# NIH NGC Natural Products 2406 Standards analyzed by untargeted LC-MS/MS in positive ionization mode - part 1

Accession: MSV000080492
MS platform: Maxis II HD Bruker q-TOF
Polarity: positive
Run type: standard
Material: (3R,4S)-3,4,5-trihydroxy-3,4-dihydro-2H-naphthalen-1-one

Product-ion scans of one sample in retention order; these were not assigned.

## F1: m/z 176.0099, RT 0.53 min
mz <- c(156.989, 146.008, 141.133, 125.010, 121.105, 120.000, 118.052, 117.999, 117.005, 116.005, 106.999, 104.015, 99.007, 96.008, 95.981, 95.009, 87.998, 86.996, 86.003, 82.024, 77.987, 76.995)
intensity <- c(3, 5, 7, 19, 3, 8, 2, 5, 6, 40, 7, 83, 14, 18, 5, 100, 8, 11, 24, 4, 11, 5)

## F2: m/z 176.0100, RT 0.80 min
mz <- c(146.008, 137.001, 125.013, 120.961, 116.005, 104.016, 97.997, 95.133, 95.009, 91.027, 86.995, 86.004, 76.973)
intensity <- c(9, 12, 29, 3, 45, 36, 11, 6, 100, 9, 19, 54, 14)

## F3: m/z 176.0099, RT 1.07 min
mz <- c(146.007, 135.981, 125.012, 120.959, 120.005, 118.949, 116.007, 105.010, 104.011, 95.010, 86.993, 86.005, 77.991, 76.996, 70.920)
intensity <- c(26, 9, 12, 5, 7, 5, 38, 9, 65, 100, 12, 11, 11, 6, 8)

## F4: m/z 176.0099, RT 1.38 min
mz <- c(146.003, 116.994, 116.005, 113.005, 107.985, 104.013, 99.006, 98.099, 95.009)
intensity <- c(6, 7, 16, 7, 5, 27, 5, 2, 100)

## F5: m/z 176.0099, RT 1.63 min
mz <- c(173.951, 146.006, 135.170, 125.014, 117.001, 116.007, 105.016, 104.015, 96.005, 95.010, 87.991, 86.984, 86.002, 76.998)
intensity <- c(10, 28, 8, 26, 22, 24, 11, 80, 30, 100, 20, 8, 54, 12)

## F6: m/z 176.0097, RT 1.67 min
mz <- c(155.010, 152.988, 146.010, 134.979, 125.010, 116.147, 116.005, 109.989, 106.999, 104.014, 99.011, 98.989, 97.004, 95.009, 94.965, 86.993, 86.003, 76.997)
intensity <- c(8, 8, 7, 6, 30, 9, 16, 6, 9, 58, 11, 8, 6, 100, 13, 32, 21, 6)

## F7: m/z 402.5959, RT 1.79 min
mz <- c(365.009, 326.140, 312.031, 301.035, 300.036, 295.098, 294.029, 286.024, 282.033, 275.061, 268.022, 265.090, 264.080, 264.021, 240.025, 235.076, 229.005, 228.022, 225.085, 210.992, 210.003, 207.046, 194.073, 192.979, 177.073, 163.041, 138.027, 137.026)
intensity <- c(16, 32, 20, 19, 39, 56, 22, 32, 38, 68, 22, 23, 16, 44, 32, 100, 49, 22, 17, 48, 16, 25, 15, 21, 16, 53, 15, 43)

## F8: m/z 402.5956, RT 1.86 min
mz <- c(365.020, 326.143, 312.039, 300.042, 295.097, 294.031, 282.028, 280.070, 275.059, 268.020, 265.086, 264.016, 263.071, 243.054, 235.076, 228.998, 228.018, 222.008, 210.992, 207.049, 205.064, 192.978, 177.070, 138.027, 137.022, 136.995, 120.065, 90.056)
intensity <- c(13, 89, 10, 39, 67, 15, 50, 37, 41, 15, 21, 17, 43, 10, 65, 68, 14, 14, 67, 32, 27, 54, 16, 11, 100, 16, 61, 10)

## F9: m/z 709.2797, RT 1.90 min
mz <- c(369.123, 368.117, 343.176, 342.173, 313.140, 312.135, 311.129, 307.059, 297.110, 296.106, 281.121, 281.083, 280.110, 279.100, 267.101, 265.087, 264.081, 253.079, 251.110, 250.098, 249.089, 248.087, 238.094, 237.092, 236.087, 220.087, 219.083, 190.084)
intensity <- c(2, 8, 16, 100, 2, 17, 62, 2, 8, 42, 3, 6, 13, 8, 3, 4, 3, 2, 2, 4, 2, 5, 1, 7, 2, 2, 2, 2)

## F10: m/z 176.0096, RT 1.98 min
mz <- c(147.007, 146.009, 137.002, 136.958, 125.011, 119.996, 118.000, 116.993, 116.005, 108.996, 104.014, 95.009, 89.989, 87.925, 86.993, 86.002, 79.018)
intensity <- c(13, 32, 18, 9, 10, 5, 6, 8, 92, 9, 100, 61, 7, 5, 9, 46, 13)

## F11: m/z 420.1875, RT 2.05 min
mz <- c(343.175, 342.172, 312.133, 311.129, 297.109, 296.106, 282.087, 281.081, 280.110, 279.102, 278.094, 277.088, 267.104, 265.088, 264.078, 254.091, 253.087, 251.107, 250.100, 249.091, 248.083, 247.076, 237.092, 236.083, 235.077, 220.087, 219.081, 178.084)
intensity <- c(16, 100, 12, 89, 10, 62, 5, 25, 11, 12, 4, 3, 6, 13, 7, 5, 27, 4, 5, 5, 13, 7, 11, 6, 7, 5, 3, 4)

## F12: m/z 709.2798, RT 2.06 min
mz <- c(370.132, 368.117, 344.173, 343.173, 342.171, 313.141, 312.131, 311.129, 307.053, 297.113, 296.106, 281.118, 281.082, 280.114, 279.103, 278.099, 267.104, 265.087, 249.089, 248.088, 247.064, 239.116, 238.100, 237.093, 236.081, 191.090, 190.087, 178.086)
intensity <- c(2, 7, 2, 9, 100, 2, 11, 54, 2, 5, 37, 4, 7, 8, 12, 3, 2, 2, 2, 4, 2, 2, 2, 6, 1, 2, 2, 5)

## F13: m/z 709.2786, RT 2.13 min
mz <- c(370.133, 368.113, 344.189, 343.174, 342.173, 342.117, 322.115, 312.137, 311.129, 307.061, 297.108, 296.102, 296.055, 281.080, 280.107, 279.101, 278.095, 269.118, 265.083, 264.074, 253.083, 248.085, 248.061, 237.092, 220.086, 178.086, 151.076, 135.048)
intensity <- c(5, 7, 3, 15, 100, 4, 3, 9, 77, 4, 6, 30, 3, 5, 8, 7, 4, 3, 8, 4, 4, 4, 4, 5, 3, 14, 5, 3)

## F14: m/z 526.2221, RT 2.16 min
mz <- c(526.221, 509.214, 508.210, 496.205, 478.192, 465.156, 448.188, 447.155, 431.171, 430.178, 418.143, 417.142, 316.108, 298.102, 287.106, 258.102, 257.091, 256.084, 245.091, 241.096, 230.102, 229.097, 228.092, 227.081, 191.088, 190.087, 178.090, 131.051)
intensity <- c(81, 5, 18, 2, 2, 1, 4, 2, 2, 8, 2, 2, 4, 2, 2, 2, 3, 6, 6, 3, 3, 5, 3, 3, 9, 100, 2, 2)

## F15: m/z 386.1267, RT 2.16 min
mz <- c(386.124, 368.187, 368.117, 338.160, 335.078, 320.054, 319.069, 307.052, 305.064, 295.062, 292.069, 277.067, 261.055, 251.061, 248.968, 234.063, 233.051, 206.118, 192.103, 191.090, 190.082, 188.963, 177.067, 176.057, 170.956, 165.026, 152.944, 74.928)
intensity <- c(29, 25, 100, 12, 32, 15, 11, 12, 10, 9, 12, 20, 31, 9, 20, 10, 11, 22, 39, 24, 46, 19, 10, 15, 29, 10, 11, 10)

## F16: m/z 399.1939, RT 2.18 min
mz <- c(399.192, 383.155, 368.153, 364.156, 352.114, 351.123, 339.122, 336.098, 334.108, 333.113, 323.127, 321.079, 320.111, 319.099, 309.075, 305.080, 293.113, 291.061, 290.090, 289.092, 276.079, 261.088, 208.103, 207.073, 193.084, 190.088, 188.068, 175.077)
intensity <- c(100, 5, 9, 13, 6, 16, 9, 10, 18, 32, 17, 7, 6, 8, 5, 14, 6, 5, 7, 9, 9, 7, 8, 5, 7, 18, 8, 6)

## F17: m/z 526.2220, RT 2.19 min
mz <- c(526.222, 509.214, 508.213, 496.190, 492.159, 461.185, 430.184, 405.152, 401.165, 400.177, 358.135, 317.111, 316.107, 304.097, 287.106, 257.096, 256.081, 245.094, 241.066, 230.104, 229.091, 201.103, 191.089, 190.213, 190.086, 189.075, 187.033, 151.077)
intensity <- c(79, 4, 19, 3, 4, 3, 4, 7, 4, 3, 4, 3, 14, 4, 4, 7, 8, 11, 3, 5, 4, 5, 7, 3, 100, 6, 3, 6)

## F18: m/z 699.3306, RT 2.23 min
mz <- c(359.169, 358.167, 342.174, 341.158, 340.156, 312.132, 311.128, 299.122, 298.120, 297.109, 296.105, 284.100, 283.098, 282.090, 281.116, 281.090, 280.108, 279.101, 267.095, 265.083, 264.081, 251.109, 251.068, 249.100, 248.082, 237.091, 194.082, 164.080)
intensity <- c(20, 100, 4, 3, 4, 9, 99, 13, 54, 16, 34, 4, 8, 7, 5, 4, 6, 14, 3, 4, 2, 4, 3, 3, 8, 10, 3, 3)

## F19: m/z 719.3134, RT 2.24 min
mz <- c(641.130, 600.188, 561.354, 520.067, 500.069, 476.215, 343.175, 342.172, 342.089, 341.929, 327.157, 325.135, 319.084, 309.143, 296.096, 279.099, 272.992, 261.118, 192.102, 179.087, 178.086, 177.828, 174.092, 165.096, 151.075, 150.044)
intensity <- c(3, 2, 3, 2, 2, 2, 23, 100, 2, 3, 3, 2, 2, 3, 3, 2, 3, 2, 5, 4, 55, 1, 2, 2, 2, 1)

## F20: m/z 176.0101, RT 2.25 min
mz <- c(146.008, 126.009, 125.010, 117.010, 116.004, 109.987, 105.017, 104.013, 103.920, 96.997, 96.004, 95.010, 87.990, 86.995, 86.051, 86.003, 79.021, 78.979, 77.987, 76.999)
intensity <- c(12, 5, 11, 6, 22, 4, 7, 25, 2, 3, 6, 100, 2, 8, 4, 33, 4, 4, 4, 6)

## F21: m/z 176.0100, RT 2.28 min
mz <- c(146.010, 139.171, 137.998, 137.003, 129.150, 127.010, 125.010, 118.994, 116.007, 108.049, 107.022, 105.015, 104.015, 102.953, 99.006, 96.001, 95.054, 95.009, 94.983, 94.963, 94.861, 87.997, 86.993, 86.071, 86.003, 85.891, 79.024)
intensity <- c(3, 2, 3, 2, 4, 3, 6, 3, 16, 4, 4, 6, 29, 3, 3, 18, 2, 100, 3, 3, 2, 7, 12, 2, 24, 4, 3)

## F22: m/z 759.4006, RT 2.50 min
mz <- c(502.326, 501.325, 484.320, 483.309, 465.302, 447.292, 429.281, 389.233, 327.228, 257.190, 239.182, 207.121, 179.109, 171.120, 161.098, 159.117, 151.111, 139.075, 137.096, 135.114, 133.102, 123.079, 111.082, 109.103, 97.063, 95.090, 95.049, 79.021)
intensity <- c(20, 100, 24, 73, 48, 19, 9, 14, 15, 8, 9, 7, 8, 10, 7, 7, 9, 7, 11, 7, 7, 8, 10, 9, 10, 9, 11, 35)

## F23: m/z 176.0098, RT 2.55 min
mz <- c(146.008, 125.012, 118.991, 116.005, 107.004, 105.010, 104.014, 97.001, 95.008, 93.898, 87.926, 86.999, 86.003, 77.000)
intensity <- c(6, 16, 5, 19, 6, 3, 36, 4, 100, 7, 5, 8, 22, 12)

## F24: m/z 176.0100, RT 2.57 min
mz <- c(154.955, 146.006, 136.999, 130.004, 120.964, 118.935, 116.006, 107.001, 105.014, 104.014, 96.007, 95.093, 95.010, 87.998, 86.999, 86.003, 77.990, 76.997, 72.992)
intensity <- c(3, 4, 4, 3, 3, 3, 25, 4, 4, 59, 23, 2, 100, 4, 3, 13, 3, 2, 3)

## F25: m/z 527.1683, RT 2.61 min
mz <- c(527.169, 366.123, 365.115, 348.106, 347.103, 322.133, 321.123, 319.106, 304.119, 303.114, 301.101, 296.078, 291.112, 279.073, 278.070, 277.062, 263.105, 252.087, 250.071, 249.065, 235.085, 223.084, 222.076, 221.073, 207.093, 194.082, 185.071, 167.059)
intensity <- c(27, 17, 73, 18, 90, 8, 46, 23, 7, 14, 10, 12, 9, 30, 100, 58, 5, 17, 32, 13, 25, 6, 9, 30, 8, 6, 15, 7)

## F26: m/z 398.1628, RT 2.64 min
mz <- c(398.162, 383.143, 380.153, 369.121, 368.112, 365.120, 355.139, 354.171, 354.134, 351.110, 350.111, 349.133, 340.122, 334.110, 328.670, 324.123, 322.108, 320.117, 309.110, 291.091, 277.082, 207.063, 177.082, 165.091, 165.053, 151.077, 150.066, 105.072)
intensity <- c(100, 8, 17, 5, 11, 5, 5, 6, 11, 5, 10, 10, 10, 10, 5, 20, 13, 5, 5, 5, 4, 6, 6, 30, 8, 5, 6, 9)

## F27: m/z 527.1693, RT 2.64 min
mz <- c(527.168, 463.706, 400.682, 372.038, 365.117, 347.106, 347.052, 322.124, 321.121, 319.115, 303.092, 300.095, 296.082, 279.079, 278.071, 278.032, 277.064, 273.106, 260.100, 250.076, 249.070, 237.033, 236.095, 222.077, 221.068, 185.072, 173.098, 97.026)
intensity <- c(17, 10, 12, 10, 49, 100, 10, 9, 57, 16, 9, 21, 9, 12, 81, 9, 78, 20, 10, 32, 23, 9, 15, 23, 44, 47, 10, 19)

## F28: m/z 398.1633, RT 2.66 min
mz <- c(398.162, 380.153, 368.113, 365.129, 356.151, 354.189, 354.133, 350.109, 349.138, 340.112, 334.110, 325.138, 324.118, 322.103, 310.107, 306.118, 292.099, 281.104, 207.067, 192.099, 166.095, 165.091, 165.053, 151.077, 150.069, 148.074, 134.073, 105.069)
intensity <- c(100, 13, 6, 4, 4, 4, 7, 10, 4, 5, 11, 4, 9, 7, 5, 9, 4, 5, 8, 5, 6, 25, 5, 5, 16, 4, 5, 4)

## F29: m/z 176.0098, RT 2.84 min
mz <- c(156.985, 137.004, 125.998, 125.161, 125.009, 120.003, 118.000, 117.932, 117.132, 117.006, 116.004, 115.943, 108.995, 104.013, 97.012, 96.002, 95.080, 95.008, 94.882, 89.921, 89.041, 88.904, 86.991, 86.003)
intensity <- c(2, 2, 2, 2, 27, 6, 5, 1, 2, 3, 21, 4, 2, 66, 2, 18, 2, 100, 1, 2, 2, 1, 10, 14)

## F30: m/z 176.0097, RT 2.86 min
mz <- c(147.002, 146.005, 138.971, 137.002, 125.012, 118.990, 117.002, 116.005, 113.102, 109.988, 108.994, 107.001, 105.014, 104.014, 102.954, 100.981, 96.073, 96.007, 95.008, 91.907, 86.995, 86.968, 86.004, 77.987, 76.995)
intensity <- c(3, 6, 2, 3, 6, 2, 4, 40, 2, 4, 4, 3, 10, 56, 2, 7, 2, 15, 100, 1, 11, 5, 23, 9, 3)

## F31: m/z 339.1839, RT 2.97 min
mz <- c(321.169, 303.158, 282.066, 281.105, 280.101, 277.955, 275.155, 265.074, 263.126, 245.054, 238.081, 236.062, 233.120, 215.107, 203.107, 202.106, 201.078, 200.085, 199.102, 190.102, 174.075, 172.036, 170.083, 169.086, 163.076, 133.056, 121.052, 117.067)
intensity <- c(44, 38, 13, 38, 22, 11, 16, 11, 19, 15, 27, 13, 100, 12, 37, 11, 23, 14, 10, 10, 12, 10, 10, 15, 11, 14, 12, 11)

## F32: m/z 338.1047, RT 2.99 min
mz <- c(338.106, 321.173, 303.164, 281.104, 280.096, 279.086, 267.086, 266.077, 265.072, 259.174, 252.104, 238.085, 237.072, 236.069, 233.115, 223.055, 222.036, 209.078, 205.976, 204.071, 201.070, 200.825, 193.092, 191.076, 182.064, 181.090, 169.088, 137.061)
intensity <- c(87, 10, 11, 25, 100, 20, 8, 20, 39, 7, 19, 14, 15, 18, 16, 10, 13, 10, 8, 6, 11, 6, 7, 8, 8, 16, 8, 9)

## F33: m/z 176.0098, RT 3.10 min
mz <- c(146.008, 125.012, 118.994, 117.001, 116.007, 111.023, 110.938, 109.989, 107.002, 104.015, 98.984, 96.996, 96.001, 95.069, 95.010, 94.980, 92.015, 86.992, 86.004, 79.020, 77.990)
intensity <- c(6, 9, 3, 5, 20, 2, 1, 2, 2, 38, 3, 1, 9, 3, 100, 2, 1, 8, 29, 1, 2)

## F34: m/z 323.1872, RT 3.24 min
mz <- c(307.200, 306.186, 305.177, 292.104, 287.171, 245.113, 234.127, 233.118, 229.134, 208.079, 203.114, 201.089, 189.989, 188.083, 175.078, 171.120, 162.102, 159.006, 149.061, 148.048, 147.046, 141.072, 140.992, 134.034, 128.065, 105.070, 105.033, 91.055)
intensity <- c(4, 7, 21, 4, 4, 9, 8, 100, 4, 3, 8, 3, 3, 8, 6, 4, 3, 7, 3, 4, 13, 4, 3, 4, 5, 6, 4, 5)

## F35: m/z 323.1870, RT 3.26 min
mz <- c(313.083, 305.179, 305.113, 289.174, 245.126, 241.155, 235.072, 234.102, 233.118, 206.121, 203.106, 191.086, 189.058, 187.036, 185.090, 180.025, 159.047, 153.891, 152.902, 152.037, 149.061, 135.042, 131.083, 125.012, 121.062, 118.046, 91.055, 88.952)
intensity <- c(11, 32, 11, 8, 21, 6, 8, 9, 100, 7, 12, 18, 7, 13, 15, 9, 12, 7, 12, 10, 8, 10, 12, 15, 10, 17, 11, 12)

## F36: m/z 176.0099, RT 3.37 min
mz <- c(173.953, 146.007, 125.009, 123.947, 118.947, 118.003, 116.999, 116.005, 109.882, 108.996, 107.075, 106.997, 106.017, 105.011, 104.015, 97.004, 96.009, 95.010, 94.950, 92.968, 88.982, 88.934, 86.990, 86.003, 79.021, 77.987, 76.998, 76.942)
intensity <- c(3, 2, 5, 3, 2, 4, 7, 25, 3, 3, 7, 4, 4, 7, 65, 4, 12, 100, 4, 3, 3, 4, 3, 19, 3, 3, 10, 4)

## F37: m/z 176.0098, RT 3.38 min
mz <- c(146.008, 137.000, 125.010, 116.995, 116.007, 108.992, 107.001, 105.871, 105.009, 104.016, 99.007, 97.080, 96.000, 95.081, 95.009, 87.999, 86.992, 86.004, 77.985, 77.001)
intensity <- c(4, 4, 14, 6, 38, 4, 12, 2, 11, 38, 2, 6, 8, 5, 100, 7, 18, 58, 4, 6)

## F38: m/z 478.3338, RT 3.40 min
mz <- c(328.235, 327.233, 271.172, 259.171, 256.142, 245.156, 243.142, 229.123, 228.144, 228.116, 215.108, 205.122, 204.110, 203.108, 201.087, 191.107, 188.080, 187.111, 163.076, 159.116, 152.110, 151.076, 149.061, 137.059, 135.119, 121.065, 109.063, 93.068)
intensity <- c(13, 100, 53, 4, 6, 4, 5, 4, 3, 6, 6, 10, 4, 17, 5, 9, 7, 4, 10, 4, 15, 8, 6, 17, 7, 33, 4, 9)

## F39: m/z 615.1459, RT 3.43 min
mz <- c(478.135, 477.127, 460.120, 459.117, 441.106, 418.127, 417.127, 400.107, 399.111, 382.103, 381.102, 363.088, 355.125, 347.084, 345.084, 343.106, 337.107, 329.079, 311.054, 303.085, 289.071, 285.082, 267.071, 225.049, 208.042, 207.037, 165.044, 129.024)
intensity <- c(12, 81, 15, 100, 25, 5, 25, 6, 48, 11, 43, 12, 14, 12, 7, 3, 7, 5, 4, 6, 6, 17, 8, 12, 3, 6, 5, 5)

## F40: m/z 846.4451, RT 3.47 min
mz <- c(545.681, 511.082, 497.151, 432.253, 416.216, 415.214, 415.137, 404.191, 402.156, 385.125, 379.170, 356.277, 281.138, 274.100, 197.109, 193.121, 177.091, 163.073, 148.065, 147.066, 136.084, 135.081, 129.055, 120.091, 119.087, 107.086, 91.039, 83.087)
intensity <- c(4, 3, 4, 4, 7, 53, 4, 5, 5, 4, 4, 5, 17, 4, 5, 4, 5, 3, 6, 8, 9, 60, 6, 7, 100, 9, 4, 5)

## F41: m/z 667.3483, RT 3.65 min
mz <- c(346.172, 345.169, 329.164, 328.161, 327.158, 310.150, 309.147, 273.111)
intensity <- c(5, 38, 1, 15, 100, 1, 6, 2)

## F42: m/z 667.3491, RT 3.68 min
mz <- c(346.171, 345.169, 329.164, 328.160, 327.158, 310.158, 309.148, 287.166, 273.111)
intensity <- c(5, 38, 2, 16, 100, 1, 5, 1, 4)

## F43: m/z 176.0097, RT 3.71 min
mz <- c(137.001, 125.012, 120.968, 116.007, 110.139, 110.063, 109.991, 107.001, 104.015, 97.996, 96.002, 95.009, 86.995, 86.966, 86.004, 85.983, 79.020, 77.002)
intensity <- c(8, 9, 4, 35, 6, 12, 7, 7, 100, 9, 18, 95, 31, 7, 48, 8, 6, 13)

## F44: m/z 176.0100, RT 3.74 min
mz <- c(146.006, 125.012, 118.946, 116.005, 107.988, 107.007, 104.013, 102.954, 99.008, 97.003, 96.897, 95.991, 95.123, 95.009, 86.003)
intensity <- c(5, 11, 4, 52, 10, 8, 29, 13, 9, 22, 4, 7, 6, 100, 42)

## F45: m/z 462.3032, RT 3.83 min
mz <- c(462.303, 418.246, 395.213, 394.240, 382.240, 382.211, 351.192, 343.087, 341.195, 340.190, 339.346, 328.190, 293.884, 284.123, 274.179, 272.176, 258.153, 234.160, 220.132, 215.093, 196.089, 191.111, 178.083, 164.069, 145.059, 124.845, 121.066, 91.057)
intensity <- c(100, 3, 3, 8, 4, 3, 5, 3, 9, 40, 4, 9, 3, 5, 3, 4, 4, 5, 18, 3, 3, 4, 3, 6, 3, 4, 13, 4)

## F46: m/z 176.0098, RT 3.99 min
mz <- c(146.008, 126.003, 125.010, 117.003, 116.008, 109.988, 104.017, 104.001, 99.005, 95.011, 94.990, 90.940, 86.996, 86.968, 86.003, 79.020, 77.989)
intensity <- c(8, 6, 17, 11, 14, 12, 47, 9, 7, 100, 3, 7, 12, 5, 26, 7, 10)

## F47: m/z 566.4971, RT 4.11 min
mz <- c(508.335, 507.352, 507.321, 480.233, 479.237, 460.219, 421.225, 387.959, 382.186, 370.178, 333.244, 319.132, 318.136, 317.122, 301.113, 270.315, 262.150, 259.167, 243.119, 239.107, 200.065, 185.046, 171.061, 156.038, 144.047, 141.010, 125.016, 97.024)
intensity <- c(83, 28, 19, 18, 50, 17, 39, 19, 20, 22, 20, 36, 18, 34, 35, 100, 22, 43, 29, 20, 26, 20, 31, 30, 20, 66, 28, 18)

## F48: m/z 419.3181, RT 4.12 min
mz <- c(419.318, 401.306, 364.253, 363.253, 363.178, 342.177, 324.180, 316.237, 311.121, 285.188, 259.155, 231.181, 219.137, 207.083, 205.119, 194.078, 189.087, 187.106, 165.063, 159.113, 157.104, 151.115, 149.058, 146.069, 123.044, 109.102, 93.069, 88.077)
intensity <- c(26, 13, 33, 100, 20, 12, 13, 12, 17, 19, 18, 12, 20, 12, 26, 24, 14, 12, 16, 18, 19, 15, 39, 15, 12, 21, 12, 19)

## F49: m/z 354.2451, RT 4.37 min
mz <- c(354.242, 299.169, 287.187, 286.263, 286.178, 271.151, 270.146, 257.136, 246.141, 240.106, 232.130, 228.100, 227.098, 217.006, 215.092, 214.086, 200.110, 200.067, 198.089, 188.109, 186.090, 176.136, 172.080, 158.095, 147.041, 132.059, 117.077, 69.987)
intensity <- c(100, 3, 6, 4, 47, 7, 4, 3, 4, 5, 4, 8, 3, 5, 6, 14, 3, 10, 7, 4, 4, 3, 7, 5, 3, 3, 3, 4)

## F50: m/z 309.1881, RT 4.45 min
mz <- c(309.185, 294.162, 292.179, 291.178, 281.192, 263.184, 253.122, 247.110, 238.098, 237.091, 235.111, 233.096, 225.126, 225.093, 224.079, 223.075, 221.094, 220.090, 207.116, 205.099, 197.096, 196.089, 193.100, 192.094, 182.108, 181.100, 167.082, 153.069)
intensity <- c(100, 23, 8, 43, 8, 12, 65, 11, 36, 12, 41, 6, 16, 7, 7, 14, 14, 10, 20, 10, 9, 8, 17, 22, 11, 15, 10, 11)

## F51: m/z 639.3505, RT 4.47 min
mz <- c(622.341, 620.367, 587.319, 465.267, 443.182, 372.253, 351.238, 349.170, 347.200, 345.193, 332.171, 331.168, 321.149, 288.169, 287.167, 283.083, 281.168, 268.204, 250.164, 247.181, 241.134, 201.132, 190.985, 181.099, 159.115, 137.092, 133.100, 85.026)
intensity <- c(1, 1, 2, 2, 2, 2, 1, 1, 2, 2, 11, 100, 1, 2, 10, 2, 2, 2, 1, 2, 1, 2, 1, 1, 2, 2, 2, 3)
